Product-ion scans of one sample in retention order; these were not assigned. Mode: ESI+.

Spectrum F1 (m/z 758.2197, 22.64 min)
    429.088|198
    415.036|546
    359.028|464
    355.070|465
    341.017|709
    299.061|646
    281.051|1000
    225.043|263
    221.084|473
    149.045|568

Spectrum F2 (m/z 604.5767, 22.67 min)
    587.468|1000
    586.482|77
    569.462|842
    568.572|46
    345.250|616
    344.287|27
    300.175|28
    299.175|762

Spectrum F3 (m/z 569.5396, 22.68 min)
    496.486|87
    328.310|168
    299.229|161
    272.274|1000
    254.271|302
    225.168|473
    149.080|74
    137.056|60
    135.030|106
    123.030|62

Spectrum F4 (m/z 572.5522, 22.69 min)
    329.235|270
    300.177|281
    299.169|268
    273.203|1000
    272.202|930
    255.197|325
    254.215|269
    226.123|441
    225.114|490
    135.001|152

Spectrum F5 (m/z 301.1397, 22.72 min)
    283.253|180
    245.283|184
    244.268|1000
    240.230|542
    226.280|683
    225.199|151
    124.098|308
    110.108|162
    109.105|210
    95.086|160

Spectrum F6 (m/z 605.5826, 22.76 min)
    589.515|1000
    588.500|124
    571.563|909
    570.673|106
    551.233|42
    347.339|456
    346.358|299
    300.262|412
    299.295|427

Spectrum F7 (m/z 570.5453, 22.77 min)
    496.431|76
    328.223|217
    300.153|98
    299.150|276
    273.210|255
    272.190|1000
    254.195|279
    226.128|101
    225.102|468
    135.007|91

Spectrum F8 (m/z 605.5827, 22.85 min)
    588.465|1000
    587.545|188
    570.463|801
    569.630|88
    545.314|41
    346.266|717
    345.300|28
    300.191|27
    299.184|803
    151.057|27

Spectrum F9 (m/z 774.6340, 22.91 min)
    756.705|61
    714.684|29
    184.929|30
    184.009|1000

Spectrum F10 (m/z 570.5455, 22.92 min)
    553.386|426
    552.464|216
    371.275|128
    328.288|203
    299.197|496
    272.276|1000
    254.252|287
    225.154|460
    149.022|103
    135.033|106

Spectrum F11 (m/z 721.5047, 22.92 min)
    605.377|1000
    483.223|593
    446.383|513
    424.952|463
    391.305|495
    251.068|491
    227.910|552
    108.097|494
    90.903|507

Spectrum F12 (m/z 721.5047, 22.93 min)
    704.480|309
    703.600|1000
    702.597|387
    694.597|144
    686.670|198
    685.473|308
    663.350|185
    661.377|866
    647.365|189
    636.393|286

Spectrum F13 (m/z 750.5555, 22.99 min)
    733.582|548
    732.388|1000
    715.712|244
    714.543|282
    692.445|230
    690.492|363
    663.516|495
    626.645|383
    390.224|414
    184.107|247

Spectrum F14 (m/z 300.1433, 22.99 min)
    283.041|1000
    282.134|861
    244.163|253
    243.068|305
    242.243|223
    240.989|386
    240.052|231
    226.232|242
    151.176|371
    84.066|289

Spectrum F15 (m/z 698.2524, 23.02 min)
    369.121|145
    299.061|259
    295.103|332
    281.051|406
    239.095|284
    225.043|564
    221.084|1000
    207.032|228
    149.045|457
    147.065|156

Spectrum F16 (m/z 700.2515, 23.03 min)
    295.103|248
    283.048|210
    281.051|312
    239.095|280
    225.043|567
    223.081|303
    222.085|256
    221.084|1000
    207.032|227
    149.045|589

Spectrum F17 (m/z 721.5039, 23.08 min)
    661.444|211
    607.455|380
    605.367|311
    493.251|233
    444.194|218
    313.205|327
    295.194|1000
    255.119|254
    137.057|306
    123.041|246

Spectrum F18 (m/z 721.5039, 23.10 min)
    704.415|320
    703.427|1000
    702.433|319
    686.566|202
    685.473|222
    661.454|634
    660.846|200
    643.348|207
    636.329|225
    607.408|764

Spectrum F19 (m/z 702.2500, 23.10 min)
    297.099|312
    283.048|394
    239.095|326
    227.039|479
    225.042|610
    223.080|854
    222.085|523
    221.084|1000
    151.041|334
    149.045|672

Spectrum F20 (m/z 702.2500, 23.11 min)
    685.217|1000
    684.541|703
    683.487|412
    373.104|332
    371.023|703
    297.029|521
    295.049|365
    222.993|490
    222.013|317
    220.990|512

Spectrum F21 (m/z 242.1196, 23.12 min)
    225.091|1000
    224.129|900
    200.036|421
    197.041|93
    196.130|183
    185.133|92
    183.065|170
    182.033|946
    171.128|168
    169.020|335

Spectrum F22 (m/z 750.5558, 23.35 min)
    626.583|1000
    586.591|30
    146.982|147

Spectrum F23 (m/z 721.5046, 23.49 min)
    661.422|754
    605.380|643
    468.079|548
    283.260|642
    255.118|740
    253.141|1000
    184.073|704
    181.085|633
    123.041|748
    95.085|597

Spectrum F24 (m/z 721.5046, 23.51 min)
    712.283|220
    704.479|525
    703.539|1000
    702.474|234
    686.620|336
    685.518|239
    663.358|350
    661.269|931
    633.248|257
    591.324|199

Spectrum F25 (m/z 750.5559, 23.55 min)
    750.553|1000
    717.795|116
    672.484|123
    669.475|192
    626.584|775
    581.183|116
    532.724|137
    529.343|114
    228.154|124
    146.981|193

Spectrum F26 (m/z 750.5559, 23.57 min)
    733.610|254
    732.624|583
    731.892|215
    715.577|260
    692.552|242
    690.509|399
    687.492|241
    665.321|212
    663.245|270
    626.589|1000

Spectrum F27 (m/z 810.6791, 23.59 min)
    751.585|139
    630.619|107
    627.589|289
    626.586|142
    280.263|149
    264.267|154
    262.253|1000
    250.252|94
    184.073|363
    146.982|59

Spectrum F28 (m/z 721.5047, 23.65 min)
    668.912|676
    661.435|939
    637.541|660
    549.310|1000
    443.280|671
    420.983|650
    358.271|770
    181.083|696
    123.117|757
    95.084|727

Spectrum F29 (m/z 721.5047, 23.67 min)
    721.507|1000
    712.690|57
    704.660|72
    703.631|261
    702.948|193
    694.565|58
    685.419|125
    661.488|282
    660.777|76
    591.301|51

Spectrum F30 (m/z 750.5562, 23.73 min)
    750.550|1000
    724.797|58
    669.482|71
    643.266|54
    626.583|138
    537.000|60
    529.343|52
    433.093|54
    379.897|53
    184.073|53

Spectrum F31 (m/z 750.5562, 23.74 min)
    733.442|398
    732.593|1000
    731.568|236
    715.560|536
    714.416|348
    690.494|418
    687.520|377
    665.357|443
    663.459|538
    626.621|840

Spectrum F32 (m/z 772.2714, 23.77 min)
    355.070|99
    299.061|242
    295.103|252
    281.051|387
    239.095|286
    225.043|514
    221.084|1000
    207.032|204
    149.045|409
    147.066|139

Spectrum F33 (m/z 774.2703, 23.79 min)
    299.062|220
    295.103|204
    281.051|330
    239.095|277
    225.043|560
    223.081|263
    222.085|254
    221.084|1000
    207.032|220
    149.045|520

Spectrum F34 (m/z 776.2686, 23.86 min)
    283.048|292
    281.051|193
    239.095|203
    227.039|306
    225.042|420
    223.080|534
    222.084|378
    221.084|747
    184.073|1000
    149.045|454

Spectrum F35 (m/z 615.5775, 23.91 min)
    597.460|1000

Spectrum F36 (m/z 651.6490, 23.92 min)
    634.569|36
    633.585|764
    615.545|29
    595.230|64
    593.555|1000
    592.683|55
    591.370|37
    563.387|29
    519.321|36
    341.342|49

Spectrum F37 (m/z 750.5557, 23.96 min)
    733.355|557
    732.503|1000
    715.617|446
    714.736|427
    692.457|423
    691.537|286
    690.627|546
    687.465|297
    663.404|688
    626.617|609

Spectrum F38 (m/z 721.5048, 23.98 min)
    701.366|675
    572.617|740
    549.305|781
    510.171|693
    471.948|808
    371.165|771
    269.134|705
    255.118|895
    123.117|1000
    109.101|657

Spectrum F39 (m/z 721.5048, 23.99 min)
    704.517|469
    703.634|1000
    702.597|228
    694.697|157
    686.807|146
    685.513|285
    661.530|887
    660.776|153
    636.483|317
    591.275|199

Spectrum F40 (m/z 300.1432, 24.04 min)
    283.129|1000
    282.193|510
    246.200|125
    243.260|172
    241.259|96
    213.092|112
    199.001|161
    138.075|139
    113.938|135
    95.046|98

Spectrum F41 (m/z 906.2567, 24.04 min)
    429.088|280
    359.028|607
    355.070|1000
    341.017|915
    299.062|345
    285.009|298
    281.051|559
    225.043|394
    221.084|766
    149.045|453

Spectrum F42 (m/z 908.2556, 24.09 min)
    359.028|483
    356.070|404
    355.070|894
    343.015|455
    342.017|403
    341.017|760
    281.051|634
    225.043|504
    221.084|1000
    149.045|778

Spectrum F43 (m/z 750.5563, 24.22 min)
    733.589|418
    732.551|1000
    731.637|356
    715.593|291
    692.594|232
    690.338|332
    687.444|347
    663.511|442
    636.467|444
    427.405|714

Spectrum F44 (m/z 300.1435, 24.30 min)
    300.143|1000
    283.175|579
    282.216|375
    267.268|247
    244.820|64
    240.127|339
    226.124|195
    222.079|71
    152.134|95
    140.187|136

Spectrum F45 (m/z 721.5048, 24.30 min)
    667.484|510
    661.432|716
    469.190|458
    372.163|568
    371.163|502
    321.209|1000
    255.121|470
    181.083|517
    123.042|796
    109.100|551

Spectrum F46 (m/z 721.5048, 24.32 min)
    704.477|369
    703.596|718
    702.885|374
    685.796|264
    663.372|242
    661.580|1000
    660.937|323
    636.371|236
    594.460|221
    437.349|293

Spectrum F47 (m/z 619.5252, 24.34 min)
    619.523|1000
    602.508|52
    601.463|279
    583.487|38
    561.448|34
    559.443|65
    555.693|22
    535.134|21
    489.119|22
    363.237|25

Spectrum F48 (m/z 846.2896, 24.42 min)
    355.069|114
    299.061|260
    295.103|211
    281.051|408
    239.095|281
    225.043|582
    221.084|1000
    207.032|238
    149.045|432
    147.065|140

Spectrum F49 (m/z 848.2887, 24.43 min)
    299.061|252
    295.102|181
    281.051|351
    239.095|286
    225.043|613
    223.080|231
    222.084|245
    221.084|1000
    207.032|235
    149.045|504

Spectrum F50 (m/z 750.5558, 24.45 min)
    733.567|438
    732.616|1000
    731.794|312
    715.482|366
    714.780|254
    692.510|239
    690.464|335
    687.428|363
    665.033|217
    663.392|317

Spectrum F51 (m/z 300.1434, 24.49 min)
    300.142|1000
    283.195|298
    282.317|442
    273.253|223
    269.084|238
    265.225|131
    258.171|215
    254.290|365
    168.995|136
    128.027|215

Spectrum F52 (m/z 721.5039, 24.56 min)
    661.437|473
    594.379|766
    454.222|480
    357.145|489
    211.093|413
    197.077|399
    195.098|523
    181.083|599
    123.041|1000
    109.101|443

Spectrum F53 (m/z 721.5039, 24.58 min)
    704.458|566
    703.519|846
    702.600|336
    661.423|1000
    647.185|232
    636.404|484
    595.408|227
    594.451|354
    591.321|207
    580.385|248

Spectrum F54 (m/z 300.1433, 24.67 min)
    283.262|1000
    282.227|699
    272.996|269
    265.156|533
    255.095|319
    240.984|793
    239.914|391
    212.044|288
    138.129|434
    124.015|362

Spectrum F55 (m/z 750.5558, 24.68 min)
    733.490|653
    732.648|1000
    731.916|463
    715.560|513
    714.533|369
    692.538|371
    690.558|420
    687.465|332
    665.024|432
    662.836|336

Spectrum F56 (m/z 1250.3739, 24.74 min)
    1231.974|47
    1201.262|1000
    1200.563|311
    1199.283|27
    1190.232|23
    979.194|83
    978.121|30
    905.338|32

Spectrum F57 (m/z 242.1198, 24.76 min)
    225.169|458
    224.105|1000
    207.092|108
    206.202|158
    200.021|484
    196.145|105
    183.207|524
    182.134|979
    169.140|266
    121.115|149

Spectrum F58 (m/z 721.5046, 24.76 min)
    605.381|726
    594.384|769
    580.361|706
    372.163|686
    371.164|924
    357.148|714
    255.120|686
    197.078|808
    181.084|812
    123.041|1000

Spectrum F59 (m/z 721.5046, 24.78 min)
    704.419|546
    703.432|1000
    702.641|338
    685.566|193
    661.513|608
    647.327|254
    636.245|183
    595.291|314
    594.303|242
    580.288|229

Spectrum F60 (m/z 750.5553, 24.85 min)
    750.560|1000
    733.450|165
    732.561|363
    731.672|137
    715.571|240
    692.412|82
    690.460|130
    687.615|76
    665.302|74
    663.336|132

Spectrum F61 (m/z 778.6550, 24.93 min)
    762.572|31
    761.548|208
    760.698|109
    743.551|1000
    731.586|52

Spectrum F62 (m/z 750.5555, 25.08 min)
    733.508|725
    732.569|1000
    715.634|618
    714.652|280
    690.590|405
    664.868|277
    663.637|283
    608.578|263
    365.251|293
    364.271|447

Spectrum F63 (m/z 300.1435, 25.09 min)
    283.101|416
    282.272|1000
    265.122|271
    259.795|207
    245.005|199
    239.991|295
    237.242|216
    195.166|323
    193.022|153
    78.977|202

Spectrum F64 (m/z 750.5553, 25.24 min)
    733.504|559
    732.542|969
    731.682|338
    715.615|271
    691.759|268
    687.482|226
    663.346|327
    390.159|1000
    387.253|228
    364.263|397

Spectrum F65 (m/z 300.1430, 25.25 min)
    283.192|384
    282.245|1000
    264.213|311
    262.228|147
    249.000|125
    245.085|230
    239.986|196
    183.085|186
    167.014|171
    123.021|233

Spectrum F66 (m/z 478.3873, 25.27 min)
    461.372|469
    460.406|1000
    419.178|344
    418.121|247
    405.287|156
    404.267|177
    349.107|204
    347.223|142
    343.007|159
    297.185|146

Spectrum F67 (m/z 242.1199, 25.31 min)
    225.156|392
    224.141|973
    207.234|75
    206.220|89
    199.961|193
    197.223|77
    196.213|92
    183.022|129
    181.991|1000
    170.067|137

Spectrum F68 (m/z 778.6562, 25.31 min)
    705.292|119
    678.363|109
    268.959|124
    255.049|180
    253.037|454
    239.058|614
    237.042|1000
    227.024|113
    221.048|724
    209.011|189

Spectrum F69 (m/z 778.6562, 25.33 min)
    762.501|28
    761.474|217
    760.521|118
    743.455|1000
    731.331|56

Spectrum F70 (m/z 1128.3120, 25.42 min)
    359.028|613
    355.070|1000
    341.017|919
    299.061|640
    285.010|451
    281.051|953
    266.999|338
    225.043|667
    221.084|1000
    149.045|778

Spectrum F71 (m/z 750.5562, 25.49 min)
    733.523|415
    732.585|1000
    715.328|639
    692.465|284
    691.537|222
    690.352|336
    689.639|235
    665.545|188
    663.456|238
    390.361|220

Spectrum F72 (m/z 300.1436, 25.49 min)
    283.277|1000
    269.006|172
    257.188|249
    242.167|232
    222.174|200
    215.007|200
    212.208|257
    169.088|144
    167.970|499
    159.002|586

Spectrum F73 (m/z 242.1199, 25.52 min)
    225.169|351
    224.248|620
    200.000|301
    196.065|158
    184.162|137
    183.007|202
    181.939|1000
    172.197|61
    169.191|210
    98.034|120

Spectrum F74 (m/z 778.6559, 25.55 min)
    271.048|249
    255.053|175
    253.038|773
    239.059|682
    237.042|1000
    227.023|162
    221.048|922
    209.011|194
    194.043|134
    171.120|150

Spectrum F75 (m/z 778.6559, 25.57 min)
    761.609|202
    760.758|115
    743.562|1000
    731.532|64

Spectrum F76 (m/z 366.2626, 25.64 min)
    349.309|668
    348.175|1000
    324.141|176
    307.152|211
    306.229|365
    303.114|151
    280.959|165
    279.138|137
    278.234|134
    123.031|154

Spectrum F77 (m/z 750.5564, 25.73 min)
    733.484|584
    732.530|1000
    731.667|271
    715.602|478
    690.428|291
    687.343|281
    507.333|289
    493.314|351
    479.454|485
    365.203|203

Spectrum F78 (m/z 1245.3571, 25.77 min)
    1227.828|527
    1226.823|1000
    1218.045|95
    1209.756|83
    1208.968|174
    1184.374|91
    1160.351|136
    1113.055|79
    1040.995|88
    997.172|90

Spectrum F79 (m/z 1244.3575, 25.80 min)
    1226.831|455
    1225.845|1000
    1216.652|85
    1184.861|75
    1183.863|100
    1182.982|68
    1144.083|65
    1113.409|90
    1111.752|189
    937.834|67

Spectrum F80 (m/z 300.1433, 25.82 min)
    283.160|1000
    282.200|176
    194.954|110
    183.169|143
    181.090|106
    174.059|152
    167.904|230
    141.069|219
    136.997|117
    127.928|142

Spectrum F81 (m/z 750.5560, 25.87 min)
    733.616|386
    732.704|1000
    732.004|215
    715.614|511
    714.854|230
    690.469|335
    665.344|193
    663.391|233
    479.438|194
    390.207|352

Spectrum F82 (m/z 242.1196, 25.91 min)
    225.235|154
    224.146|746
    200.052|137
    199.212|95
    196.042|186
    184.012|159
    183.084|125
    182.106|1000
    180.817|102
    169.093|105

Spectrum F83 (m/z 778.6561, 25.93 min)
    387.286|359
    255.052|234
    253.036|549
    239.059|569
    237.042|1000
    225.007|150
    221.048|952
    209.011|271
    193.016|171
    184.073|628

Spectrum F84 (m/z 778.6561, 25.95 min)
    762.215|28
    761.460|249
    760.515|124
    743.521|1000
    742.901|102
    731.395|62

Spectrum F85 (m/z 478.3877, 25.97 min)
    461.226|637
    460.271|1000
    443.234|166
    420.270|196
    419.193|255
    418.391|279
    417.666|138
    405.200|198
    349.187|163
    347.162|189

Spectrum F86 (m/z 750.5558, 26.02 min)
    733.531|687
    732.616|954
    731.665|301
    715.508|1000
    714.596|218
    692.350|521
    690.342|211
    687.671|214
    665.348|257
    663.349|486

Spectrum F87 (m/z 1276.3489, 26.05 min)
    504.079|245
    502.964|456
    430.055|441
    428.983|849
    414.930|118
    355.985|439
    354.980|1000
    340.951|354
    325.003|185
    280.948|368

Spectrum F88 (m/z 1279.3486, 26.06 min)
    504.981|367
    503.998|323
    430.953|496
    429.978|645
    428.955|833
    356.958|544
    355.950|738
    354.940|1000
    340.924|316
    280.923|477

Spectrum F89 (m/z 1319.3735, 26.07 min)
    1302.063|990
    1301.001|1000
    1300.321|402
    1287.293|299
    1276.253|360
    1275.295|279
    1273.168|271
    1259.948|422
    1259.117|644
    995.933|294

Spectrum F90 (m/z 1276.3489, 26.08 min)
    1258.936|103
    503.033|562
    428.994|975
    414.934|97
    354.959|1000
    340.929|357
    326.918|73
    324.907|113
    280.971|390
    266.934|83

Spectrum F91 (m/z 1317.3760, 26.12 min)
    1299.977|916
    1299.034|1000
    1272.979|165
    1271.060|128
    1243.871|157
    1232.585|200
    1185.031|142
    1090.920|145
    995.643|128
    870.248|114

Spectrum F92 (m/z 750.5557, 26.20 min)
    733.555|665
    732.563|1000
    731.652|233
    715.615|425
    691.902|212
    690.525|437
    665.088|337
    663.470|208
    365.213|262
    364.245|248

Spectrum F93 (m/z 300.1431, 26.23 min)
    258.164|450
    244.963|522
    242.182|1000
    240.219|673
    234.277|464
    194.866|628
    191.969|355
    142.165|955
    137.151|538
    123.052|494

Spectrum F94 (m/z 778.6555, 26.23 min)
    507.441|156
    387.289|107
    271.048|154
    255.053|140
    253.038|497
    239.058|629
    237.042|1000
    225.007|131
    221.048|665
    209.012|275

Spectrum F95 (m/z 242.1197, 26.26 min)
    225.140|246
    224.155|778
    206.041|144
    199.884|285
    196.158|201
    184.089|149
    183.030|208
    182.067|1000
    168.985|219
    111.110|102

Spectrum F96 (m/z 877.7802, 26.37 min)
    712.563|127
    683.441|414
    599.459|173
    572.480|137
    523.442|1000
    469.299|425
    453.288|633
    451.308|117
    425.327|199
    423.298|190

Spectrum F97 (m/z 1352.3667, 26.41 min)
    1334.282|273
    502.993|405
    430.952|336
    430.031|402
    429.015|911
    357.069|290
    356.030|401
    354.922|1000
    340.903|517
    281.006|286

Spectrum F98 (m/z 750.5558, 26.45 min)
    733.484|417
    732.591|1000
    731.801|326
    715.652|248
    690.623|233
    665.381|209
    663.495|189
    390.180|823
    364.244|346
    361.347|193

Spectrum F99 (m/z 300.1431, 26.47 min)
    283.980|55
    283.092|1000
    282.228|482
    281.190|74
    240.103|221
    227.078|58
    225.222|70
    223.174|104
    195.028|94
    153.199|108

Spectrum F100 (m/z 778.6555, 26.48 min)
    522.521|138
    521.456|170
    507.440|292
    271.048|162
    255.053|236
    253.037|506
    239.058|622
    237.042|1000
    221.048|823
    209.012|238

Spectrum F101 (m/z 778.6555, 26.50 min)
    762.707|28
    761.611|222
    760.760|136
    743.568|1000
    731.555|57
    507.490|31

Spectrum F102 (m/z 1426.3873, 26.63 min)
    1408.093|305
    505.178|220
    503.037|567
    431.178|358
    430.142|619
    429.061|928
    356.098|385
    355.087|1000
    340.981|612
    325.008|217

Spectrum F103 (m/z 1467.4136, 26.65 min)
    1450.025|312
    1449.042|1000
    1407.235|215
    1389.363|161
    1153.125|197
    1141.017|144
    1040.856|146
    1024.846|164
    866.938|249
    604.283|301

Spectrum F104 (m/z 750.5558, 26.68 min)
    733.540|828
    732.666|1000
    731.809|319
    715.660|412
    714.615|396
    693.299|199
    692.384|405
    690.564|560
    665.225|343
    663.467|438

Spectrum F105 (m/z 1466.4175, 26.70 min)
    1464.873|174
    1448.968|460
    1448.217|1000
    1432.544|120
    1406.098|334
    1364.210|154
    1278.199|178
    1038.026|119
    922.442|134
    919.738|128

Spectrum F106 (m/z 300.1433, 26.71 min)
    283.220|1000
    266.164|130
    258.182|164
    247.293|205
    240.287|156
    229.078|117
    227.290|80
    132.112|81
    114.109|134
    111.077|76

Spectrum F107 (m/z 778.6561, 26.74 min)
    389.304|179
    387.279|200
    386.277|248
    271.047|151
    255.053|142
    253.038|551
    239.058|501
    237.043|1000
    221.048|736
    209.011|245

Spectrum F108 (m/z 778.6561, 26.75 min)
    761.555|197
    760.749|133
    743.472|1000
    731.461|62

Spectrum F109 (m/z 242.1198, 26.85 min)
    225.190|225
    224.215|1000
    211.980|146
    206.100|111
    200.051|133
    184.132|104
    181.993|695
    169.050|236
    165.156|97
    98.075|106

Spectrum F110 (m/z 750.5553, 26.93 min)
    733.597|465
    732.713|1000
    732.049|338
    716.458|237
    715.462|374
    714.537|265
    692.470|485
    690.545|322
    689.773|283
    620.644|241

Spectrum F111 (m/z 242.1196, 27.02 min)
    225.184|312
    224.244|978
    214.138|257
    207.196|90
    200.083|212
    195.166|84
    183.179|116
    182.079|1000
    172.184|115
    169.077|242

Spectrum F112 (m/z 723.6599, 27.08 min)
    706.509|248
    705.681|1000
    704.708|179
    688.586|80
    664.490|62
    663.208|117
    399.250|63
    385.273|365
    369.223|313
    367.228|476

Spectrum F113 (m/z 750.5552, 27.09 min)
    733.444|260
    732.379|1000
    715.311|189
    692.176|254
    690.519|218
    687.073|101
    665.458|145
    663.504|236
    620.327|112
    562.375|94

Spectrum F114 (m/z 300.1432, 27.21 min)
    283.280|1000
    282.175|702
    258.184|183
    254.220|186
    240.182|676
    214.176|330
    212.163|174
    197.192|185
    122.033|249
    114.095|178

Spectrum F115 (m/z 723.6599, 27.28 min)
    707.384|85
    706.430|587
    705.559|614
    665.279|155
    663.486|181
    635.267|88
    597.310|98
    385.353|87
    369.289|1000
    367.307|134

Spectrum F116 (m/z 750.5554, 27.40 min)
    750.545|1000
    733.456|251
    732.577|609
    731.655|183
    715.671|122
    714.415|71
    665.387|72
    663.449|139
    620.444|73
    333.314|76

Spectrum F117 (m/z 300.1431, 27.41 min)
    283.150|1000
    282.216|846
    265.080|172
    258.019|311
    244.963|222
    241.267|364
    240.065|515
    223.192|258
    222.254|199
    138.065|221

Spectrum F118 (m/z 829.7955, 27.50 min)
    813.653|28
    812.660|64
    571.301|429
    570.557|1000
    524.403|157
    523.496|541

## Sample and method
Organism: Homo sapiens
Acquired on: LTQ Velos ETD
Clinical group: undiagnosed disease patient or family member
Method: lipidomics LC-MS/MS positive mode
Material: cerebrospinal fluid
Dataset: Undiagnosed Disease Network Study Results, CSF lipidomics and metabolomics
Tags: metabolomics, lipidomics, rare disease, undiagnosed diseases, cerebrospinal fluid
